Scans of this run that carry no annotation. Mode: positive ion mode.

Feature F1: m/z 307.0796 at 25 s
86.0968 7
97.0284 13
110.0336 10
122.0697 12
129.1015 5
130.0479 8
135.0287 19
136.0607 87
137.0632 6
144.0460 5
152.0564 100
153.0429 9
163.0380 27
220.0962 13

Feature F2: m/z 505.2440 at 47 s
104.0524 69
130.0487 26
147.0757 89
149.0733 79
183.1111 10
200.1381 15
232.1107 16
243.0786 32
246.1433 50
251.1394 8
260.1057 100
261.1094 12
356.1909 9
359.1740 17

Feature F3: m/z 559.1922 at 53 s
144.0798 2
146.0589 11
159.0908 3
188.0697 100
189.0729 13
205.0963 28
206.0996 4

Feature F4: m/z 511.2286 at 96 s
120.0815 3
144.0796 100
145.0826 11
151.0720 3
167.0354 5
191.1169 3
217.0966 63
218.0985 11

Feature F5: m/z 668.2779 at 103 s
167.0321 12
222.1125 40
223.1146 8
293.1857 84
294.1882 14
317.0646 100
318.0662 29
319.0661 8
335.0758 18
531.3175 73
532.3233 20
622.0252 7
625.1823 15
626.1750 8

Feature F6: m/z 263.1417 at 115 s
84.0814 4
112.1108 13
117.0310 7
123.0432 100
124.0467 6
129.1395 7
137.0583 3
145.0275 19
149.0591 6
165.0532 6
170.0585 8
177.0537 17
222.1123 31
223.1156 5

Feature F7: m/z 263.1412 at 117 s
84.0804 3
89.0379 3
112.1110 8
117.0326 30
123.0435 55
129.1387 3
145.0280 100
146.0310 6
149.0591 26
170.0584 6
177.0537 100
178.0579 5
222.1116 14
223.1170 3

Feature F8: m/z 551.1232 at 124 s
135.0416 5
145.0269 7
163.0381 100
164.0403 11
231.0147 5
237.0081 4
273.0291 7
374.0797 4
393.0514 9
405.0692 5
411.0604 22
412.0597 4
429.0728 17
430.0668 4

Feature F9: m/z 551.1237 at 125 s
135.0431 5
145.0275 9
163.0380 100
164.0407 10
231.0176 5
255.0180 3
273.0261 7
323.0435 3
387.0602 3
393.0454 9
405.0699 4
411.0599 15
412.0636 4
429.0710 15

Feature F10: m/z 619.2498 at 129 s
163.0375 39
265.1530 14
331.9526 7
367.2693 8
393.9709 17
413.9762 12
415.9715 14
455.9868 17
475.9923 21
477.9909 31
529.3026 11
540.0057 100
541.0070 7
558.0160 33

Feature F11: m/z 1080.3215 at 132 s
163.0381 100
164.0416 10
355.1021 41
356.1056 8
374.0763 3
377.0845 33
378.0881 3
747.1455 5

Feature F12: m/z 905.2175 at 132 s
163.0378 100
164.0418 10
355.1006 3
374.0766 17
429.0734 4
551.1246 5
551.6262 2
567.1007 5
585.1151 11
586.1158 3
603.1206 2
747.1458 35
748.1489 15
749.1573 4

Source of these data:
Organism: Solanum tuberosum
Acquired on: maXis
Study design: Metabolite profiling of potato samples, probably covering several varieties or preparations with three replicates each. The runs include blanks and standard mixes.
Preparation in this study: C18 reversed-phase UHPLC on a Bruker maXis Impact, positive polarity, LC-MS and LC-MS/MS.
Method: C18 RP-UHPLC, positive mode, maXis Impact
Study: Food potato 2018
Accession: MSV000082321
